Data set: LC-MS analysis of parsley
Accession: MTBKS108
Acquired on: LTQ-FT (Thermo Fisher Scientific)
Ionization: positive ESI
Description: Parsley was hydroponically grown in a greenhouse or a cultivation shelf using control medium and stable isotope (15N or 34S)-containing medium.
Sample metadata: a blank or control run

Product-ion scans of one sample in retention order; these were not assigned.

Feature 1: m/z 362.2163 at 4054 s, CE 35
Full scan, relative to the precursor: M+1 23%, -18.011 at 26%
127.038 115
145.180 361
225.247 88
232.125 71
237.089 93
258.874 142
277.167 186
279.283 131
285.051 235
287.207 147
312.673 993
316.146 306
319.104 98
326.406 458
327.137 76
333.110 115
344.069 999
344.959 70

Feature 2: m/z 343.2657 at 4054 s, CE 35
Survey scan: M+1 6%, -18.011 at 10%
307.137 38
325.244 999

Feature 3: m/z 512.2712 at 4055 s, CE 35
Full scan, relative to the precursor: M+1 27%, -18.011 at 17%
237.123 211
264.207 324
265.179 178
311.220 247
366.230 169
367.164 169
418.354 239
424.922 261
458.562 353
459.799 402
467.509 246
468.563 254
471.216 331
480.282 169
493.521 399
494.392 999
495.134 494
496.819 164

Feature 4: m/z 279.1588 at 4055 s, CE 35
148.992 319
161.148 52
173.184 57
193.084 352
204.849 999
207.153 73
209.143 55
211.077 89
221.090 376
223.044 70
234.087 49
234.968 440
237.261 145
243.166 168
251.189 88
252.950 71
261.130 360
263.028 270

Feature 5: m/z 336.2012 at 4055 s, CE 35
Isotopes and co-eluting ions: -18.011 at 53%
96.996 211
101.045 76
111.034 159
115.053 153
123.071 109
131.059 133
152.822 147
251.169 82
260.278 207
260.983 85
264.179 80
290.183 89
291.939 90
294.117 178
294.867 221
318.158 999
319.066 631
321.233 175

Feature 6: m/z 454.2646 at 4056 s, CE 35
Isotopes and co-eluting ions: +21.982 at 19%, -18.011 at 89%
156.863 112
260.976 151
268.201 105
284.083 82
289.289 107
322.044 75
324.245 93
384.050 70
384.775 72
394.244 146
395.304 75
402.674 189
408.042 144
412.835 125
435.458 146
436.210 999
437.043 157
450.038 97

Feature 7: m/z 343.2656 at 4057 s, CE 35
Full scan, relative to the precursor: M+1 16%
307.133 35
325.230 999

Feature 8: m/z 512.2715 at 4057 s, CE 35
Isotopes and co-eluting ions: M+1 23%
159.101 213
249.198 245
281.116 351
284.685 236
324.070 277
343.150 288
396.088 214
397.244 256
424.349 492
434.840 203
439.979 203
452.106 301
469.497 522
470.465 437
471.200 203
477.047 202
494.061 999
495.338 235

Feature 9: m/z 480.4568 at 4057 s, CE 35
248.918 216
250.157 200
280.162 219
329.053 161
332.360 230
340.382 217
366.401 235
381.267 748
399.376 204
416.982 247
420.098 241
423.258 192
432.110 287
435.308 341
451.802 211
454.851 725
462.052 999
463.161 622

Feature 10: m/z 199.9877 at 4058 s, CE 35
80.900 31
83.061 35
97.096 32
158.904 999
181.107 50

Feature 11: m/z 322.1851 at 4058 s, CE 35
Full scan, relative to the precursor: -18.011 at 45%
99.119 101
111.084 126
149.036 87
156.191 70
239.033 91
252.258 66
260.098 150
266.223 123
271.282 79
273.200 148
276.115 363
277.147 63
278.993 61
287.131 138
289.925 84
295.315 66
304.212 999
305.083 238

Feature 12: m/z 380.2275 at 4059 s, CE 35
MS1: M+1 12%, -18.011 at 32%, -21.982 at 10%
121.045 55
198.095 77
232.195 55
234.906 84
237.080 76
269.243 120
278.220 56
280.758 63
305.804 118
317.975 67
321.951 67
339.068 64
344.392 213
345.151 255
352.926 102
361.717 64
362.351 999
363.354 183

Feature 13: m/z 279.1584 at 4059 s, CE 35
147.132 68
148.996 259
167.020 70
169.071 78
191.097 70
193.120 418
204.829 999
206.913 110
217.106 82
221.080 344
233.270 119
235.036 700
237.170 137
243.077 118
252.807 144
254.991 99
261.270 485
262.967 266

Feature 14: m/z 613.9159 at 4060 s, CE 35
309.300 235
323.157 999
339.139 410
365.301 551
383.472 215
396.184 191
423.110 320
425.167 580
438.380 445
441.017 266
453.232 189
468.950 182
483.433 228
553.432 357
555.516 490
558.957 212
568.150 190
596.163 401

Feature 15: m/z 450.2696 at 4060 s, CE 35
144.821 55
151.980 92
167.005 68
183.167 92
196.176 46
284.809 60
299.315 83
327.279 213
344.193 78
348.332 62
358.385 55
388.712 78
391.328 117
413.891 41
415.220 183
431.289 218
432.413 999
433.123 127

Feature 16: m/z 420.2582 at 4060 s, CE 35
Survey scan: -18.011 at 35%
122.843 128
148.977 204
164.930 106
171.068 96
193.086 103
218.240 129
242.792 109
280.241 127
339.347 100
357.149 268
370.446 118
371.450 113
375.177 253
384.418 235
385.041 307
399.679 109
402.155 999
403.091 881

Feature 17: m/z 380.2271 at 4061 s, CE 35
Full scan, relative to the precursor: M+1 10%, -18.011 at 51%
123.090 43
250.108 49
292.358 61
305.104 35
317.936 40
334.196 62
337.897 80
339.151 107
353.417 75
362.177 999
363.322 165

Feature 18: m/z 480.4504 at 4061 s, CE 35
163.034 251
231.084 259
241.154 256
281.085 326
325.264 209
351.128 163
399.348 193
406.430 210
408.293 157
417.271 210
420.445 222
430.714 198
436.869 273
438.913 209
445.072 311
448.773 291
462.242 999
463.228 673

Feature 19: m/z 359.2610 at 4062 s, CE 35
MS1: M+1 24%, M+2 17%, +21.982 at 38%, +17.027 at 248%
125.967 31
204.053 54
270.965 71
273.127 57
277.179 59
283.185 37
313.117 58
315.900 38
320.921 43
323.151 152
341.107 999
341.771 36
349.736 62

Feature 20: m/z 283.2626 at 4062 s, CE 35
94.928 278
97.130 62
107.131 65
109.138 160
120.947 157
123.064 73
135.069 253
137.075 75
149.083 187
171.036 61
177.189 209
208.934 91
213.124 80
227.103 78
247.296 602
255.130 59
265.229 999
267.182 195

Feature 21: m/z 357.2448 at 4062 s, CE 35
263.161 33
283.006 33
321.218 60
339.297 999

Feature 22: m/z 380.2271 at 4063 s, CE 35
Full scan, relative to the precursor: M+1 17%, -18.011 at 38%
173.034 43
285.283 36
292.256 93
319.867 86
322.255 39
334.117 82
339.164 96
351.726 79
362.205 999
363.187 277

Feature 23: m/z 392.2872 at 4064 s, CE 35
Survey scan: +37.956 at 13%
111.080 46
120.950 45
123.033 102
149.034 999
149.972 559
165.042 58
166.936 181
167.891 185
203.192 64
251.922 39
278.941 132
280.084 98
290.766 56
331.950 30
340.983 51
342.965 75
351.096 47
357.213 128

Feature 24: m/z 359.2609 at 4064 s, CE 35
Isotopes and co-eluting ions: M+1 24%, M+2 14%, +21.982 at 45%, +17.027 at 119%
134.079 38
175.188 32
227.153 42
244.874 47
251.285 133
254.895 92
271.207 65
284.953 34
310.202 32
313.047 39
314.311 31
323.142 195
327.379 88
341.244 999

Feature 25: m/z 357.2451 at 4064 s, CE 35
245.126 54
316.057 32
321.299 55
339.349 999

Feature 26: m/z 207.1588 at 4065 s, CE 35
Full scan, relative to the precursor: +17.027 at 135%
88.932 202
122.950 40
133.064 559
145.047 374
148.979 40
151.052 999
164.956 35
178.967 34
189.007 107

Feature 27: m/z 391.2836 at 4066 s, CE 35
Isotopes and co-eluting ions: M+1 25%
149.037 999
150.009 464
157.146 48
166.989 178
168.010 63
194.942 43
219.230 38
270.970 52
279.158 201
280.141 71
314.720 88
333.279 94
334.207 38
339.314 35
343.280 181
361.038 96
375.274 66
383.296 55

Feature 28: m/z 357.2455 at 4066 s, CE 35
245.182 32
315.691 36
321.254 55
339.245 999

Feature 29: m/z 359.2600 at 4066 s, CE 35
111.121 44
215.251 36
218.951 37
227.238 31
245.020 31
247.047 52
251.101 93
271.226 125
313.047 103
315.820 33
323.166 220
331.363 37
335.812 38
341.208 999
342.330 56

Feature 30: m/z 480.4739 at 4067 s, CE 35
147.004 128
163.066 157
252.015 168
254.262 256
309.141 235
351.186 350
379.176 200
404.431 279
417.104 223
420.769 500
422.136 273
434.357 196
442.911 206
443.814 189
444.689 434
448.047 178
462.198 999
463.138 656

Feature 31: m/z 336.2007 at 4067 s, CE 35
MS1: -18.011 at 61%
113.093 130
123.049 519
130.982 54
132.091 71
156.088 75
169.049 88
198.068 58
201.099 105
209.105 76
251.224 227
261.201 156
278.091 99
295.095 139
300.911 172
318.250 999
318.964 480
321.697 68
327.285 110

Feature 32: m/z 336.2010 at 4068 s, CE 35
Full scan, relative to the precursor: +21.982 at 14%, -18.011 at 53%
100.932 118
112.908 108
115.043 189
123.083 310
124.099 62
168.951 163
194.961 143
205.882 60
250.929 245
259.117 87
261.210 122
276.149 115
291.102 108
293.176 68
301.148 148
305.315 96
318.350 999
319.173 260

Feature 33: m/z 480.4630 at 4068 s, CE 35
227.004 114
250.969 168
275.313 110
309.262 144
324.239 134
325.378 169
335.334 191
340.276 95
365.378 108
394.387 91
395.089 147
399.094 95
406.303 510
420.429 306
423.263 139
441.878 173
462.274 536
463.309 999

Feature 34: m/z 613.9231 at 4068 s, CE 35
195.159 306
221.080 232
261.314 420
325.250 183
360.856 225
369.128 216
407.231 223
427.352 468
465.288 728
479.956 183
509.071 174
511.343 475
524.570 235
553.308 476
555.577 487
567.167 171
583.509 301
595.471 999

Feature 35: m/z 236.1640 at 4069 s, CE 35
151.050 88
166.016 999

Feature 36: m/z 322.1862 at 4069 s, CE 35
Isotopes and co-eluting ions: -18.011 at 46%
111.049 295
139.020 102
167.101 90
192.151 122
203.993 98
207.060 133
210.050 83
234.106 185
235.222 86
263.900 82
265.164 112
266.201 115
276.139 270
280.947 113
287.328 128
304.115 999
305.061 336
313.050 139

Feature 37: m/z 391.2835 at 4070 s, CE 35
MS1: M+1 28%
148.965 999
150.016 566
167.051 102
173.091 62
215.044 33
237.031 34
260.122 39
261.035 102
276.141 48
277.223 42
278.996 160
280.077 179
281.178 41
294.989 34
333.196 80
334.155 45
343.111 102
374.431 589

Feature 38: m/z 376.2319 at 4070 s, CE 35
112.851 112
128.979 47
138.991 50
157.108 128
168.979 119
183.148 147
189.070 67
260.251 90
299.128 130
305.198 228
312.761 99
325.073 58
327.163 155
332.080 98
341.001 468
355.120 107
358.352 999
359.247 303

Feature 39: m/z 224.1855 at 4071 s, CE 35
182.810 999
200.835 65
206.955 849
208.066 224

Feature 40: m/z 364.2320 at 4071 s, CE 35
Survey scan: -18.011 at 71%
135.179 77
176.822 81
196.111 122
196.781 157
202.891 114
204.111 210
210.254 93
218.086 101
224.149 172
263.153 176
267.107 338
280.339 217
287.290 184
318.139 317
328.790 205
336.260 206
346.207 999
347.411 217

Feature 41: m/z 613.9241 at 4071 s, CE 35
209.115 460
339.268 370
350.270 378
353.651 434
365.204 586
366.158 360
383.248 532
479.871 433
508.548 580
525.367 396
533.206 415
540.495 336
541.225 480
553.310 999
554.498 581
569.248 423
594.888 454
596.040 907

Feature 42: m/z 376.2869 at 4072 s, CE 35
111.002 190
113.086 360
157.166 155
168.966 117
193.005 211
243.145 151
257.097 219
291.160 126
300.238 161
312.722 169
319.935 150
331.133 160
334.775 223
340.056 290
341.084 192
345.086 345
358.105 455
358.923 999

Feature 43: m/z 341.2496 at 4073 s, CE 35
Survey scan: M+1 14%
135.155 43
305.298 31
323.215 999

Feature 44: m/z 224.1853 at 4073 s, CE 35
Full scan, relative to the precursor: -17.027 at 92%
178.049 32
182.961 999
200.930 52
206.153 38
207.127 710
208.092 231

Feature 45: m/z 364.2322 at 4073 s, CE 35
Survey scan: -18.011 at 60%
115.048 114
137.901 89
178.012 143
184.007 121
193.951 83
222.120 74
225.142 83
235.227 72
251.276 86
294.708 136
300.688 99
314.723 267
316.766 201
322.126 74
323.064 113
331.105 81
336.194 345
346.228 999

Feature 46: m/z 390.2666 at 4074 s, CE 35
152.974 85
207.209 88
227.275 143
278.226 83
279.044 94
298.210 191
302.379 119
318.174 151
326.815 119
328.268 165
341.203 999
344.211 133
349.816 113
355.030 468
358.772 198
372.192 915
372.966 797
381.196 107

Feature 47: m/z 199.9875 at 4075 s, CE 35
158.829 999

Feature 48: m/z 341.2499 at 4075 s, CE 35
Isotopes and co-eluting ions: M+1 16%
121.071 34
305.280 32
323.217 999

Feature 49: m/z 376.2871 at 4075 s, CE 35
123.022 139
157.032 143
181.022 151
260.211 129
284.301 174
288.328 184
293.128 132
300.356 369
308.032 116
309.095 171
313.214 289
332.190 126
334.382 217
341.126 482
357.661 242
358.322 710
358.951 999
366.722 249

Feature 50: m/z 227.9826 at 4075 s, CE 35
94.961 34
135.141 39
168.997 90
170.027 68
175.131 142
186.942 999
191.056 51
193.104 270
207.116 95
209.174 51
210.164 268
211.151 275

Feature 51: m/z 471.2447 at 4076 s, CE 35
176.983 72
217.947 452
234.004 43
247.741 44
281.194 89
283.213 85
299.849 41
309.188 45
327.250 78
328.209 45
339.168 48
367.216 47
401.247 41
429.228 112
430.002 999
441.045 51
446.957 225
453.486 157

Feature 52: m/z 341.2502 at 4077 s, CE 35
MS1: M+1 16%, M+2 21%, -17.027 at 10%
135.099 35
305.254 38
323.209 999

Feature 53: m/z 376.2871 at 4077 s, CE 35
112.979 106
127.052 75
129.086 62
143.178 59
148.967 57
152.968 50
170.953 105
241.117 55
289.349 112
299.135 71
300.068 49
305.023 57
321.876 110
334.986 95
339.736 88
341.311 157
358.442 999
359.164 447

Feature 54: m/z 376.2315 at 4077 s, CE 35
113.075 129
166.915 100
181.106 85
232.737 183
270.907 95
285.246 183
293.358 139
298.851 59
302.038 75
305.217 90
312.992 112
319.206 63
327.057 146
334.803 65
340.171 323
341.107 214
358.387 999
359.067 252

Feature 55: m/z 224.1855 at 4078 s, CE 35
178.114 59
182.897 999
200.840 68
206.100 85
207.048 745
207.977 180

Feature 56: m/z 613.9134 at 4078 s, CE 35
265.150 115
277.197 122
325.159 166
369.370 126
381.225 370
382.265 122
423.252 172
452.170 149
459.290 118
473.188 133
482.052 180
499.405 177
514.102 108
553.307 367
569.561 148
592.569 200
595.332 999
596.259 259

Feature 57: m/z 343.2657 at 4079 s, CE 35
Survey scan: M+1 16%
307.237 38
325.243 999

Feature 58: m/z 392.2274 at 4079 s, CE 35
120.991 58
148.931 999
149.925 356
166.955 218
167.955 86
261.277 45
261.953 75
279.168 250
280.089 278
328.916 87
333.214 54
334.877 94
343.051 62
346.758 45
356.224 81
357.115 70
374.460 492
375.282 186

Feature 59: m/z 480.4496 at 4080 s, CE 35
222.760 179
251.125 227
291.092 275
319.098 185
336.313 364
375.258 240
399.113 371
406.130 155
419.472 296
423.248 528
431.189 202
433.096 174
434.282 369
435.417 160
439.388 589
444.532 197
462.382 999
463.102 934

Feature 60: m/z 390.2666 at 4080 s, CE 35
137.076 52
145.071 53
165.121 62
215.107 123
227.172 63
269.167 88
275.241 79
296.981 52
313.908 117
329.000 69
341.272 999
346.225 89
348.270 86
354.339 128
355.183 90
359.093 311
372.315 589
373.120 419

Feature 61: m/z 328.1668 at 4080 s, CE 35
109.110 39
127.127 45
143.024 41
155.128 49
199.126 50
213.149 78
214.060 66
227.162 75
249.155 119
250.296 81
252.180 55
281.240 65
286.944 88
293.298 74
299.210 40
309.214 939
310.244 999
311.169 238

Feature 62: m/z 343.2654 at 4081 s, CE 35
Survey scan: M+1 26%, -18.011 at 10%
307.189 41
325.251 999

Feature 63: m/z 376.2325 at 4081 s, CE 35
127.014 163
214.778 129
237.173 121
241.042 71
276.283 96
277.249 94
288.998 79
290.212 103
299.037 160
315.919 83
327.334 115
332.842 121
334.980 76
339.862 79
340.968 552
344.416 64
358.259 761
359.065 999

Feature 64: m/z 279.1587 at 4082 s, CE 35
145.108 58
148.870 336
156.925 59
167.029 50
173.205 60
193.029 306
201.026 46
203.060 43
204.897 999
207.051 67
219.239 60
221.057 299
233.211 70
235.062 471
237.207 73
261.177 453
263.099 150
270.167 41

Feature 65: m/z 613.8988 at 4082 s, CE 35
326.168 225
327.259 329
341.281 302
358.177 223
363.146 310
438.330 611
451.091 253
452.066 222
456.133 247
465.526 239
481.463 499
484.191 358
510.561 348
553.346 840
554.209 288
555.421 314
594.319 260
595.144 999

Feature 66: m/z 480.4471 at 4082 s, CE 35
171.138 136
203.054 116
214.236 109
219.193 94
357.260 123
363.189 269
364.173 162
395.358 229
420.405 133
421.175 121
423.356 105
434.204 161
437.155 154
438.916 118
444.116 94
445.026 124
462.520 999
463.282 330

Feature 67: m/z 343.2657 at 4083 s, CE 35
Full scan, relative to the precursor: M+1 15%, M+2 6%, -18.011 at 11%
307.202 55
325.268 999

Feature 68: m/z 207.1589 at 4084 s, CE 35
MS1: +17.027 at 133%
89.026 228
133.073 491
144.988 267
149.063 40
151.034 999
165.100 50
189.060 140

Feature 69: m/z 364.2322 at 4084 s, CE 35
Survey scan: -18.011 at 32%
120.964 106
123.018 102
151.002 98
156.093 107
161.169 143
165.051 172
169.221 88
200.030 84
237.235 106
270.117 130
304.850 102
313.885 162
323.282 144
336.117 234
346.177 999
347.026 178
348.283 109
349.328 241

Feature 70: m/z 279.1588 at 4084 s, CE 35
122.978 70
135.092 79
138.954 66
147.051 107
148.939 239
190.941 85
193.030 276
201.094 186
207.083 342
209.193 80
210.857 67
221.163 350
223.106 76
234.950 999
237.272 191
243.228 286
261.304 550
263.082 434

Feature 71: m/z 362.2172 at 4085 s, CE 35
108.935 46
161.905 41
169.122 38
189.153 73
196.937 46
207.193 242
214.942 99
286.278 68
290.077 182
302.683 71
303.347 71
304.224 82
316.279 88
327.337 58
341.314 72
344.138 999
345.047 410

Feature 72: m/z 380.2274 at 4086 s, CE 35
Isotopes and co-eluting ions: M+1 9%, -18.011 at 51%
123.152 85
138.948 82
165.045 71
195.808 68
210.987 88
250.160 68
264.028 159
291.233 77
306.240 85
321.068 181
326.751 79
329.092 130
334.099 97
339.114 100
344.204 85
362.213 999
363.113 156
371.056 122

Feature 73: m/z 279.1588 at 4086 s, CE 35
94.928 58
135.162 66
149.042 597
151.186 68
174.868 45
193.100 247
204.926 999
208.947 76
219.152 78
221.131 513
233.264 62
235.034 747
237.008 67
243.292 85
253.003 55
261.095 631
262.148 50
263.122 195

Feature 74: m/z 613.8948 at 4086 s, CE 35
251.018 315
324.222 195
361.087 326
363.148 234
367.242 170
409.310 428
421.288 293
450.259 217
457.459 286
467.816 202
468.489 174
525.077 234
527.784 200
554.342 447
569.454 266
586.338 230
595.474 897
596.221 999
